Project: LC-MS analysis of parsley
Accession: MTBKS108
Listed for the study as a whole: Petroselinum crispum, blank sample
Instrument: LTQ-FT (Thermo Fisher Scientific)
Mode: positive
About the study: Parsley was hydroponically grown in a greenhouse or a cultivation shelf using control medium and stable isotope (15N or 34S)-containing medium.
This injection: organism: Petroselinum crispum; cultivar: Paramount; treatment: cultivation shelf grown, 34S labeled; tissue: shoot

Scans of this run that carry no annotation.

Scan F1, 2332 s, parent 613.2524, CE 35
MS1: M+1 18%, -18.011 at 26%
197.0354: 6%
257.1695: 21%
274.9771: 22%
364.3853: 5%
381.3068: 6%
419.2706: 6%
433.2395: 9%
436.4685: 13%
437.2520: 10%
451.2311: 19%
481.4196: 23%
507.3401: 7%
558.9709: 8%
567.8278: 10%
577.2607: 10%
587.6566: 6%
595.2033: 100%
603.4597: 7%

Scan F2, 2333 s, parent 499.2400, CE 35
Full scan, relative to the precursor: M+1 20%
143.9589: 9%
162.0848: 26%
193.0507: 6%
204.0823: 23%
290.3463: 5%
306.2833: 14%
308.1628: 47%
324.2205: 8%
335.2802: 3%
337.9736: 9%
354.2053: 17%
367.7089: 4%
380.2028: 63%
439.2734: 3%
446.3975: 5%
455.4733: 4%
464.2774: 7%
482.3013: 100%

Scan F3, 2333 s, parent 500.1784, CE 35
144.0918: 22%
162.1151: 36%
186.2322: 2%
193.0342: 5%
204.1415: 14%
290.2561: 6%
306.3165: 14%
308.1543: 41%
320.1648: 4%
335.2051: 3%
336.1374: 5%
338.2790: 5%
353.9854: 16%
379.4647: 3%
380.2254: 45%
456.5420: 7%
464.0768: 8%
482.3623: 100%

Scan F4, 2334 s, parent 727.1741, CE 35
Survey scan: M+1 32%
317.1644: 88%
359.2413: 7%
433.2476: 2%
461.0654: 5%
479.0918: 100%
547.2559: 5%
565.1219: 38%
708.2614: 8%
709.3143: 6%

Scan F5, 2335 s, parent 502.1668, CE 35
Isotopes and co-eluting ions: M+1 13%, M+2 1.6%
181.0161: 6%
310.0586: 100%
484.2599: 4%

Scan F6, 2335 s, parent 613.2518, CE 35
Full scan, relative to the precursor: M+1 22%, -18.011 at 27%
183.0501: 13%
239.2732: 12%
257.0038: 12%
275.2331: 32%
419.1399: 22%
427.3310: 10%
437.3287: 62%
450.8217: 26%
481.3746: 65%
527.8331: 14%
539.6341: 24%
567.9740: 16%
569.4659: 21%
577.2418: 20%
581.9799: 10%
592.9721: 10%
594.6685: 38%
595.3321: 100%

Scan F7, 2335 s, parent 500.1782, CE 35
143.8985: 17%
162.0447: 41%
193.1363: 7%
204.1562: 13%
288.2628: 13%
306.1739: 11%
308.1837: 35%
324.0692: 14%
336.1843: 4%
337.0734: 6%
338.3546: 10%
354.2318: 4%
362.1708: 4%
380.1818: 59%
446.3487: 4%
464.1864: 10%
481.7876: 23%
482.3880: 100%

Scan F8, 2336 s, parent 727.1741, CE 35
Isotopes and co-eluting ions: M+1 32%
317.0707: 98%
318.0977: 12%
359.1623: 5%
461.2969: 3%
479.0667: 100%
480.1979: 14%
547.1680: 5%
565.1025: 53%
566.1474: 5%
709.2635: 5%

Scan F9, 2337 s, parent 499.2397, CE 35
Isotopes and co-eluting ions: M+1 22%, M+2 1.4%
199.0858: 10%
289.3462: 5%
318.1225: 4%
319.1168: 9%
322.7056: 5%
335.1865: 40%
337.2672: 4%
338.6541: 13%
361.1912: 6%
375.0866: 4%
394.9718: 7%
413.1366: 5%
440.5288: 5%
463.3143: 12%
467.0327: 5%
468.3460: 5%
481.2398: 100%

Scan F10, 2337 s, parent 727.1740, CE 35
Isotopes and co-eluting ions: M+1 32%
317.1175: 97%
359.1849: 5%
461.1654: 2%
479.1736: 100%
547.2049: 3%
565.1078: 49%
708.3745: 5%
709.2676: 3%

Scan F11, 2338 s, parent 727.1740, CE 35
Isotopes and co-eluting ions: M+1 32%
302.0422: 2%
317.0869: 88%
318.1615: 7%
359.1281: 5%
461.1547: 5%
479.1129: 100%
480.2271: 10%
547.1463: 4%
565.1167: 68%
566.0696: 3%
709.3824: 6%
710.5405: 3%

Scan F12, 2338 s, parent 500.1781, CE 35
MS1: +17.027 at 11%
144.0055: 13%
162.0476: 42%
186.0928: 5%
204.0954: 14%
270.1593: 5%
288.2230: 11%
306.0553: 18%
308.2031: 44%
324.1956: 12%
336.2441: 6%
338.2371: 12%
353.9627: 6%
371.0872: 5%
380.1621: 55%
464.1775: 11%
475.5079: 6%
481.3208: 6%
482.2963: 100%

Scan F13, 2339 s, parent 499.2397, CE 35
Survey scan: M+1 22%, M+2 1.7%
143.1117: 47%
200.7995: 6%
289.2080: 11%
291.2375: 5%
319.3464: 11%
323.2297: 15%
333.3000: 21%
335.2149: 69%
338.7465: 21%
368.6683: 9%
435.1996: 7%
451.1512: 28%
463.1745: 50%
481.3576: 100%
482.5565: 10%

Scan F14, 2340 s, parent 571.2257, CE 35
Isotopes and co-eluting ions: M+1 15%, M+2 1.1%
231.0746: 20%
247.9042: 5%
249.0439: 13%
335.1628: 4%
351.1856: 14%
359.1196: 7%
377.0087: 51%
388.9429: 16%
395.1320: 100%
407.1582: 23%
416.7986: 6%
424.8116: 45%
485.1725: 23%
527.2159: 52%
540.3027: 5%
552.4482: 34%
553.2787: 36%
561.1490: 5%

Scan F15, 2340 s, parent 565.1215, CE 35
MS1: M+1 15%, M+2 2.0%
317.0837: 100%
479.1071: 12%
546.6241: 2%

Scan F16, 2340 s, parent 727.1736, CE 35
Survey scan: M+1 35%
317.1067: 100%
318.1927: 69%
319.2162: 27%
360.3593: 13%
462.2913: 12%
479.2544: 56%
480.2666: 87%
481.3134: 12%
548.4246: 9%
565.1432: 35%
566.2421: 83%
567.1985: 49%
601.1950: 10%
678.7590: 16%
681.8344: 12%
692.4021: 13%
710.2526: 45%
711.2194: 31%

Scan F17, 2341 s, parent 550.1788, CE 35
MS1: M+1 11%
230.9574: 7%
248.9000: 4%
301.0826: 100%
302.1934: 28%
320.9564: 4%
338.9073: 8%
374.1328: 3%
389.1610: 5%
407.0938: 10%
424.9402: 10%
497.0036: 3%
505.1343: 5%
506.1780: 2%
532.2797: 2%

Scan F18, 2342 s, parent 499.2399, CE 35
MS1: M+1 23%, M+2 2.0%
142.8492: 12%
279.7738: 5%
289.1092: 8%
316.1526: 7%
317.0561: 8%
319.3189: 13%
323.0918: 4%
328.1531: 6%
335.0948: 40%
335.8815: 5%
337.1191: 13%
349.3754: 5%
367.1862: 7%
455.4297: 20%
463.3608: 10%
481.2256: 100%

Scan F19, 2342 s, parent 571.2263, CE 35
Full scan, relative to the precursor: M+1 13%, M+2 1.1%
231.0181: 21%
248.8638: 18%
321.7258: 9%
351.1575: 14%
358.9408: 14%
376.4138: 13%
377.0189: 46%
389.0773: 13%
395.1484: 100%
407.0488: 30%
424.3369: 18%
424.9601: 44%
471.1005: 11%
485.2211: 18%
527.2564: 49%
534.4391: 10%
552.1541: 32%
553.1910: 58%

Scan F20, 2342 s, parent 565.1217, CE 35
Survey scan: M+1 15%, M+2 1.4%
317.1121: 100%
479.0934: 12%

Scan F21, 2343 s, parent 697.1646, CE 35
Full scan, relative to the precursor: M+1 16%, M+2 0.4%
287.0435: 66%
317.1263: 46%
358.1776: 4%
449.1923: 41%
477.4271: 5%
517.3005: 3%
521.4827: 10%
534.5960: 18%
535.2291: 52%
547.2193: 4%
565.2420: 100%
590.8931: 4%
652.2547: 4%
653.5159: 4%
661.5824: 3%
665.4412: 22%
678.3497: 8%
679.3453: 13%

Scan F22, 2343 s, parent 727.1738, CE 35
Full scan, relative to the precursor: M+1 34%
317.1660: 88%
318.2030: 72%
319.2825: 19%
360.1126: 11%
479.0726: 36%
480.2199: 56%
481.1096: 9%
562.6257: 11%
565.0656: 25%
566.1595: 100%
567.2066: 20%
605.1394: 20%
632.2420: 11%
662.3282: 8%
685.1719: 12%
696.1247: 12%
710.4147: 31%
711.4796: 17%

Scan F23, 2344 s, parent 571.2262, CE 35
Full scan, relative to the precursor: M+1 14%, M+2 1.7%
231.0226: 24%
248.9183: 20%
323.0725: 6%
351.2414: 15%
359.1795: 5%
361.8373: 5%
376.1357: 6%
377.0670: 35%
388.8781: 12%
390.2169: 7%
395.1309: 100%
406.9133: 25%
424.7762: 65%
485.2361: 10%
527.1911: 51%
535.0714: 6%
552.2426: 29%
553.1461: 53%

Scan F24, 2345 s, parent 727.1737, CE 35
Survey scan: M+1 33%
317.1711: 83%
318.2285: 100%
347.8486: 6%
479.1778: 35%
480.0734: 59%
481.1641: 14%
552.3873: 7%
565.2970: 49%
566.2380: 96%
567.2416: 49%
600.7957: 7%
605.2667: 13%
675.2094: 8%
675.9911: 12%
692.3753: 11%
710.2830: 60%
711.4387: 9%
714.2117: 10%

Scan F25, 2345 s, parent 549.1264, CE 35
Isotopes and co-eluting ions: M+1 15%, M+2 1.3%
301.1123: 100%
463.1687: 2%
505.2818: 5%

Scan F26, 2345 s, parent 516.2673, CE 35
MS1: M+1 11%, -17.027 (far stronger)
268.0108: 38%
285.2578: 27%
309.3755: 28%
320.8370: 25%
335.0255: 85%
355.0154: 25%
430.3546: 36%
439.8153: 32%
454.3431: 77%
472.2814: 100%
476.7116: 60%
483.4070: 35%
484.3340: 31%
487.1509: 49%
497.8450: 56%
498.4785: 73%
499.2494: 27%
499.9313: 40%

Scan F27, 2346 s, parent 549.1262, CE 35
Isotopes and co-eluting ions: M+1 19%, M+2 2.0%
301.1200: 100%
463.1523: 2%
505.2072: 4%

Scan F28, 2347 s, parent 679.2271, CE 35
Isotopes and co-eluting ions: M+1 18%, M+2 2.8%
217.0862: 7%
251.1682: 16%
264.1767: 10%
279.1461: 9%
311.2416: 85%
323.1669: 100%
341.1678: 42%
431.4926: 8%
516.2012: 6%
576.4941: 10%
596.9799: 6%
617.5613: 6%
643.1865: 6%
647.5212: 9%
652.1035: 9%
660.5547: 32%
661.3624: 36%
669.7532: 7%

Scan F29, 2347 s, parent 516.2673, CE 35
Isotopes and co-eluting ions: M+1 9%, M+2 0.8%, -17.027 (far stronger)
256.2335: 8%
338.7145: 22%
343.0477: 9%
354.0009: 9%
376.3681: 7%
414.7082: 8%
420.4023: 9%
442.3013: 8%
452.0932: 9%
455.2094: 10%
458.2548: 18%
472.2009: 9%
473.5082: 39%
488.6547: 21%
498.4464: 100%
499.3994: 55%
501.1831: 14%
506.5692: 21%

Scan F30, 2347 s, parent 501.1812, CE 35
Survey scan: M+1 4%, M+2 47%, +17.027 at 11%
145.0790: 11%
162.0395: 23%
163.0378: 10%
204.0883: 5%
205.0569: 9%
288.2848: 15%
308.2225: 7%
309.1333: 11%
325.2768: 6%
338.7449: 12%
351.0708: 13%
377.2708: 46%
380.3101: 13%
381.1802: 30%
446.2438: 6%
457.1649: 6%
482.3031: 40%
483.2807: 100%

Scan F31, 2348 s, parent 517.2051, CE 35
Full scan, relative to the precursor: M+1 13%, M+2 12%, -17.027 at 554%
223.0281: 23%
268.9758: 30%
308.7515: 18%
341.3397: 91%
355.3165: 32%
388.2201: 19%
407.1147: 37%
415.2811: 28%
422.7762: 25%
432.1448: 20%
441.9888: 25%
443.2877: 32%
473.3521: 77%
479.3962: 26%
483.8157: 23%
499.3771: 100%
500.5720: 44%
502.2744: 21%

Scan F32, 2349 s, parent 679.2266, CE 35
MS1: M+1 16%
251.2438: 7%
291.1479: 14%
309.3848: 5%
311.1968: 79%
323.1935: 100%
337.2372: 6%
341.1262: 35%
483.4518: 4%
488.4926: 9%
503.3845: 10%
518.2756: 6%
526.2238: 5%
572.5829: 7%
634.4761: 7%
635.3331: 10%
647.2333: 6%
660.4653: 38%
661.3796: 31%

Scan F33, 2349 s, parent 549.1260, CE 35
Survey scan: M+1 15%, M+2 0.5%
301.1064: 100%
463.1965: 2%
505.1533: 5%

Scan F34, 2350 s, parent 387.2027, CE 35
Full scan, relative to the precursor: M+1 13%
115.9717: 15%
207.1238: 9%
213.1124: 52%
217.2292: 4%
225.0980: 9%
255.2870: 3%
271.2277: 7%
276.0916: 7%
300.1271: 3%
314.6706: 8%
315.7309: 31%
316.3563: 8%
329.7620: 100%
343.3122: 18%
362.3962: 9%
369.0988: 25%
371.9832: 4%
377.8780: 8%

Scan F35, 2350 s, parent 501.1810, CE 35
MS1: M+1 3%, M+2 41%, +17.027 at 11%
144.0474: 9%
162.1409: 19%
187.1203: 6%
205.1407: 6%
307.1810: 5%
324.3503: 7%
340.1230: 12%
351.1906: 50%
359.3109: 6%
369.2664: 5%
377.2142: 42%
380.0870: 11%
381.2094: 45%
455.2520: 7%
457.2369: 16%
482.3214: 15%
483.2767: 100%
491.6704: 9%

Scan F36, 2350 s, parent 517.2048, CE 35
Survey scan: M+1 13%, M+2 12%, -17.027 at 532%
266.2692: 14%
275.0890: 15%
355.2747: 21%
382.3851: 13%
385.2706: 24%
398.1623: 15%
400.3935: 21%
402.9799: 10%
451.3224: 12%
455.1019: 10%
474.5296: 12%
480.0807: 34%
485.0928: 26%
499.1891: 100%
500.0681: 94%
506.6666: 11%
507.7053: 16%
508.6079: 31%

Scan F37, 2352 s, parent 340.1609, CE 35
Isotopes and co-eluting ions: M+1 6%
144.9677: 2%
207.0672: 58%
231.0907: 5%
248.8802: 100%
321.1180: 3%
322.2382: 12%
322.9360: 24%

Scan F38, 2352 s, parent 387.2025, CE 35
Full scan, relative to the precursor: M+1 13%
115.9111: 15%
207.1990: 6%
213.1833: 55%
255.3024: 9%
271.2425: 6%
306.2205: 4%
308.2878: 6%
316.3476: 7%
328.6685: 9%
329.7703: 100%
341.3663: 4%
343.2599: 15%
368.3164: 4%
369.3191: 15%
370.2292: 4%
375.2104: 6%
377.7910: 5%
378.6952: 6%

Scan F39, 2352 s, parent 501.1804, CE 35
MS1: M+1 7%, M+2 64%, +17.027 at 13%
162.0603: 24%
163.0692: 17%
204.0843: 7%
288.2291: 11%
289.2421: 6%
309.2004: 27%
339.3343: 9%
344.3947: 8%
351.2076: 88%
377.3026: 29%
380.3977: 10%
381.3479: 15%
387.2495: 5%
457.0891: 20%
465.3402: 5%
482.2509: 30%
483.3633: 100%
484.4875: 10%

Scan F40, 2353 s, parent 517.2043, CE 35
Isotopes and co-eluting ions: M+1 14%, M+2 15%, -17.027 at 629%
223.0876: 6%
355.3943: 10%
385.2175: 21%
395.2173: 8%
427.2994: 9%
429.2764: 8%
430.3019: 15%
452.8781: 7%
455.2176: 6%
470.2196: 6%
472.4427: 11%
474.3353: 7%
479.3661: 12%
481.2373: 12%
485.4205: 7%
499.4136: 100%
500.3179: 32%
507.9649: 7%

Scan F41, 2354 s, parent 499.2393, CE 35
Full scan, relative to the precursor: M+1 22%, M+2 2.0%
142.8996: 3%
144.0487: 12%
162.0521: 31%
204.1705: 8%
288.0754: 13%
306.1457: 12%
308.1810: 46%
318.3815: 3%
319.7007: 3%
324.1456: 5%
344.3452: 9%
371.2294: 6%
380.1298: 38%
438.6552: 3%
451.0706: 4%
464.3235: 7%
482.2365: 100%
490.7838: 3%

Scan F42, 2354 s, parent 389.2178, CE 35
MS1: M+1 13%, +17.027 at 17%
127.0232: 6%
163.0978: 7%
167.0536: 8%
181.8991: 6%
188.9637: 13%
227.1487: 41%
285.2186: 10%
307.8143: 7%
316.7021: 8%
320.1603: 7%
323.1668: 12%
332.2839: 8%
338.9688: 6%
359.1772: 13%
364.8217: 9%
368.8399: 8%
371.2506: 100%
380.8252: 18%

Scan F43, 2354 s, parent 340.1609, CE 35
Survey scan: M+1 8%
207.0035: 61%
231.0028: 5%
248.9264: 100%
265.8581: 3%
305.0483: 3%
321.1358: 4%
322.6752: 45%

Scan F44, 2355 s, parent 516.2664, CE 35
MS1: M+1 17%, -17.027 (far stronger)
268.1635: 23%
289.1743: 14%
297.3225: 24%
374.2312: 22%
377.6558: 21%
384.0720: 20%
388.0520: 26%
392.9717: 19%
394.9050: 35%
427.1406: 19%
438.9841: 16%
472.3925: 36%
480.4413: 13%
493.8427: 39%
498.2664: 100%
499.3212: 54%
507.3356: 16%

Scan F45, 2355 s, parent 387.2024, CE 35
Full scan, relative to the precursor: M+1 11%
116.0135: 27%
177.0805: 5%
207.0803: 13%
213.1623: 100%
225.0910: 16%
267.2363: 10%
274.1334: 10%
305.3298: 9%
316.0448: 57%
330.3367: 31%
337.2338: 13%
343.2573: 32%
345.3500: 9%
357.2615: 5%
358.3679: 5%
364.4012: 5%
369.2487: 82%
370.3511: 9%

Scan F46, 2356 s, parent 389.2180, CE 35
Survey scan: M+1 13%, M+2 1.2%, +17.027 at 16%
207.0116: 7%
209.0793: 20%
226.9518: 20%
240.2355: 6%
267.0640: 5%
310.3105: 11%
311.1965: 7%
313.3417: 6%
314.2121: 6%
321.0314: 11%
329.1217: 4%
331.1378: 15%
345.2757: 7%
353.0783: 5%
357.2673: 13%
360.2909: 4%
371.1881: 100%

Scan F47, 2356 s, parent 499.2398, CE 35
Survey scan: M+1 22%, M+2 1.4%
144.0617: 16%
162.0906: 40%
204.0334: 8%
270.1992: 4%
288.3275: 8%
306.1796: 11%
308.1666: 67%
320.1167: 9%
324.2204: 10%
343.3923: 9%
344.3276: 20%
371.1216: 4%
380.2051: 34%
390.2185: 4%
435.0943: 3%
482.3413: 100%
487.3163: 7%
490.9036: 4%

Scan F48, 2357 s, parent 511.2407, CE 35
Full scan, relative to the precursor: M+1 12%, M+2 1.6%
264.9859: 9%
290.9356: 9%
331.2009: 15%
346.2946: 17%
347.2878: 10%
348.2323: 8%
349.3198: 12%
369.2145: 13%
379.3765: 13%
387.2177: 10%
406.6652: 8%
424.4831: 10%
445.7833: 16%
464.1310: 9%
467.2659: 19%
470.0924: 9%
493.2930: 100%
502.6799: 19%

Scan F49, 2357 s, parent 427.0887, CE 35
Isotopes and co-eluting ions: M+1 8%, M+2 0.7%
178.9479: 100%
230.9457: 4%
408.2780: 6%
409.3680: 6%

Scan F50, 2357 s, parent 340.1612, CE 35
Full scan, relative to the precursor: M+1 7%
207.0234: 68%
231.0111: 7%
248.8809: 100%
305.0722: 3%
321.2398: 3%
321.9942: 4%
322.8040: 39%

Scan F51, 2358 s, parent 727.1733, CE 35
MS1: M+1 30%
302.3226: 4%
317.1652: 100%
359.2062: 10%
433.1472: 3%
443.3847: 3%
461.3088: 4%
478.9915: 63%
535.6602: 2%
547.1832: 6%
565.1085: 95%
676.5103: 2%
680.6921: 2%
682.2936: 3%
695.2936: 3%
708.2662: 12%
709.3099: 11%

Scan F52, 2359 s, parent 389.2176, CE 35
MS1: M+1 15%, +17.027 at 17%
145.1273: 6%
147.1174: 10%
152.9901: 8%
163.1581: 9%
188.8773: 13%
189.9125: 10%
209.1795: 7%
225.8710: 9%
227.0258: 100%
264.1436: 6%
289.0123: 7%
308.1882: 11%
320.9228: 9%
341.3770: 9%
344.1823: 7%
345.1020: 19%
371.1915: 90%
375.4168: 12%

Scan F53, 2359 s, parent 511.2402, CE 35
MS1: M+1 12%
257.1809: 26%
258.8669: 28%
295.3269: 32%
308.3613: 30%
323.8311: 34%
334.8770: 34%
342.7318: 41%
346.2245: 30%
349.2479: 100%
365.0638: 40%
369.2553: 20%
421.3423: 15%
450.1600: 54%
460.3253: 58%
480.4119: 41%
493.2591: 64%
494.2794: 70%
502.8330: 24%

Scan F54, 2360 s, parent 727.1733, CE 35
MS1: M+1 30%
317.1651: 100%
318.2080: 15%
359.1065: 7%
420.7931: 3%
461.2700: 4%
479.1969: 59%
480.1209: 13%
551.2509: 2%
565.1611: 89%
566.2455: 21%
595.1254: 4%
696.5314: 2%
709.0483: 6%
710.4084: 7%

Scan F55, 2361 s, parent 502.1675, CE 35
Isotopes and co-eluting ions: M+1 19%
181.0195: 6%
193.1504: 8%
310.0815: 100%

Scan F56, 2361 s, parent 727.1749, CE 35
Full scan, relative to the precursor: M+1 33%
317.2025: 100%
318.1638: 13%
359.1555: 11%
461.2944: 4%
479.2109: 61%
480.1935: 16%
529.1724: 2%
547.2411: 7%
565.2013: 96%
566.0870: 17%
605.3192: 3%
612.5628: 2%
646.1189: 3%
677.4774: 2%
683.3679: 3%
706.7963: 4%
709.3163: 12%
710.2929: 14%

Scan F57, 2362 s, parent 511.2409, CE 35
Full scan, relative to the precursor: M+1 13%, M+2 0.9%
267.0300: 9%
317.1822: 11%
330.4112: 16%
349.1436: 15%
352.2624: 13%
378.3610: 13%
406.8056: 17%
429.0585: 12%
436.4708: 8%
450.9196: 10%
468.3227: 44%
475.2386: 9%
481.0358: 21%
483.1780: 8%
493.2546: 100%
494.3416: 21%
496.1306: 10%

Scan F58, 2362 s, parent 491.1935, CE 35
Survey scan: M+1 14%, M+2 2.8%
188.1821: 2%
199.1197: 3%
200.0987: 5%
303.2145: 4%
315.1779: 18%
316.1048: 7%
387.0963: 3%
391.0406: 3%
427.4283: 5%
428.2908: 5%
443.4507: 3%
452.8950: 7%
455.2532: 24%
456.4025: 7%
462.1942: 7%
472.5320: 36%
473.3637: 100%
474.3643: 4%

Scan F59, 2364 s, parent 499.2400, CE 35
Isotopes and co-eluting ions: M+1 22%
142.9013: 4%
217.1324: 8%
287.2667: 5%
314.0915: 6%
319.2675: 6%
333.1041: 6%
335.2465: 46%
338.2675: 3%
385.3146: 5%
397.0976: 6%
425.3138: 7%
426.1149: 6%
438.8536: 5%
455.4920: 8%
480.3160: 8%
481.2613: 100%

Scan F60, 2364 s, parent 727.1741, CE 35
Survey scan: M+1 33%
317.1477: 93%
318.2341: 13%
359.3047: 8%
360.2670: 2%
461.2484: 3%
479.1088: 67%
480.1631: 15%
547.2326: 6%
565.1689: 100%
566.2175: 16%
607.1469: 2%
709.1469: 17%
710.1719: 9%
714.5323: 2%

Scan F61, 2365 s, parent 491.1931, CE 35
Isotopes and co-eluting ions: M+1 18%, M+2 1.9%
163.0710: 6%
240.1663: 6%
287.3548: 7%
294.0143: 6%
311.2134: 14%
315.1415: 30%
331.2513: 6%
336.0067: 6%
341.3393: 9%
384.2233: 5%
424.7783: 5%
431.1857: 5%
447.3273: 10%
454.6691: 6%
459.3624: 6%
472.2199: 30%
473.3084: 100%
474.4808: 6%

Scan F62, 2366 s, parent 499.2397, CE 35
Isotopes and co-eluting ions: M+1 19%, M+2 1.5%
223.1139: 6%
275.0009: 5%
304.7327: 9%
320.2352: 5%
324.9729: 8%
333.2383: 24%
335.1559: 47%
336.9869: 6%
380.3803: 8%
382.1197: 6%
383.4496: 14%
394.2801: 4%
400.1474: 4%
413.4286: 5%
455.5228: 23%
462.6919: 15%
467.1862: 6%
481.2206: 100%

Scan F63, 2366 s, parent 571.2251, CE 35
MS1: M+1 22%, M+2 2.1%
230.9971: 23%
246.1093: 9%
277.1672: 14%
294.2115: 29%
315.2165: 10%
359.1833: 10%
377.0861: 100%
389.3354: 9%
395.2056: 32%
406.8930: 14%
423.9503: 18%
424.8424: 39%
449.1234: 7%
510.9742: 9%
535.0939: 14%
548.7823: 7%
552.6243: 85%
553.3245: 25%

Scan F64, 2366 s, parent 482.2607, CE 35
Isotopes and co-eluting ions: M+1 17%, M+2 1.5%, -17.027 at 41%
145.0215: 18%
210.9712: 11%
271.9261: 15%
274.9534: 11%
289.2581: 12%
309.7725: 15%
319.0329: 16%
333.0563: 72%
334.2032: 29%
365.4009: 11%
383.1413: 43%
385.4072: 12%
425.2993: 20%
438.1803: 25%
446.0272: 16%
464.2527: 100%
465.2768: 66%

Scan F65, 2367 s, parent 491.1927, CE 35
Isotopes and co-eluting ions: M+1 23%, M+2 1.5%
163.1459: 22%
179.0361: 9%
291.1345: 10%
311.1885: 16%
315.2441: 66%
323.2954: 27%
336.1119: 21%
341.1864: 19%
401.2325: 12%
402.2139: 10%
426.3656: 11%
445.2794: 13%
447.3877: 20%
449.0688: 11%
455.3119: 20%
456.4442: 15%
472.2363: 76%
473.2356: 100%

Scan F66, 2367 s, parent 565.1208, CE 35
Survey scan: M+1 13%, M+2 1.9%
317.0991: 100%
479.1718: 13%
547.2150: 2%

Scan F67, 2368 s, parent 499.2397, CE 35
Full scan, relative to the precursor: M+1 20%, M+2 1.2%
222.9618: 4%
231.2525: 5%
273.1964: 4%
323.2645: 5%
327.1729: 7%
329.2842: 6%
335.2433: 11%
336.9236: 7%
349.3667: 3%
394.4022: 4%
419.3073: 3%
439.3022: 8%
440.1795: 5%
455.3860: 46%
467.0285: 5%
481.2516: 100%
489.8893: 7%

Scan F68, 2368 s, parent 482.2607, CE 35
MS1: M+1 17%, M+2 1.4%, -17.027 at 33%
253.2317: 5%
301.2696: 6%
302.0429: 21%
305.9639: 5%
314.7044: 6%
319.2748: 7%
334.1319: 7%
335.2462: 10%
359.2928: 8%
406.8437: 14%
422.2617: 6%
423.2721: 6%
428.3957: 15%
445.2367: 10%
451.3082: 8%
452.3099: 5%
464.3676: 100%
465.2491: 13%

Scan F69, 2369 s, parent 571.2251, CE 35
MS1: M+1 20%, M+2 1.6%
231.0105: 33%
248.8176: 9%
294.3614: 12%
340.8511: 7%
359.1281: 31%
377.0457: 100%
388.9791: 7%
391.0321: 7%
394.9249: 75%
406.9207: 29%
408.4171: 7%
424.2524: 29%
425.0270: 46%
446.3947: 7%
508.8046: 9%
535.1873: 23%
552.2394: 70%
553.2377: 83%

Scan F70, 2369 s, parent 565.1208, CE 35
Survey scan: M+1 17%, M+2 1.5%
317.1279: 100%
479.1509: 11%

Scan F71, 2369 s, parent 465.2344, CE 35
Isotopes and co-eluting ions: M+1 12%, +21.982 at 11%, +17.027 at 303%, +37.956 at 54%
234.9048: 8%
302.2430: 25%
303.0495: 7%
315.1967: 7%
333.0407: 9%
340.7043: 13%
369.2498: 7%
406.0885: 10%
407.2964: 6%
419.0616: 9%
421.1382: 10%
422.3924: 8%
446.3405: 6%
447.3630: 100%
448.4891: 7%
456.6692: 9%

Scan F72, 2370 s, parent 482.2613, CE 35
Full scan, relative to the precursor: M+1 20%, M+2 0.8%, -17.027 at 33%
273.2112: 7%
284.0741: 12%
301.2916: 6%
302.1503: 22%
316.1943: 6%
333.2531: 18%
334.7791: 8%
342.1234: 12%
358.9946: 8%
362.1116: 6%
382.0161: 6%
410.4458: 9%
417.3743: 12%
427.2851: 8%
435.8175: 20%
446.2660: 29%
464.3022: 100%
465.5385: 11%

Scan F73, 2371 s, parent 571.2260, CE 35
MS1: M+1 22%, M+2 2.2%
231.0031: 31%
248.9365: 9%
315.1431: 7%
320.8713: 4%
340.8065: 4%
359.1697: 17%
376.9926: 100%
389.0392: 4%
394.9832: 49%
406.9847: 43%
424.8342: 49%
448.2101: 8%
491.2084: 5%
509.2653: 8%
535.4280: 4%
551.8948: 6%
552.5569: 42%
553.2656: 61%

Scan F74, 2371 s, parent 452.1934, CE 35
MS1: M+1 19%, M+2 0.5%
144.0232: 12%
252.2088: 2%
270.2171: 33%
288.1499: 100%
306.2478: 6%
390.3076: 3%
408.3336: 6%
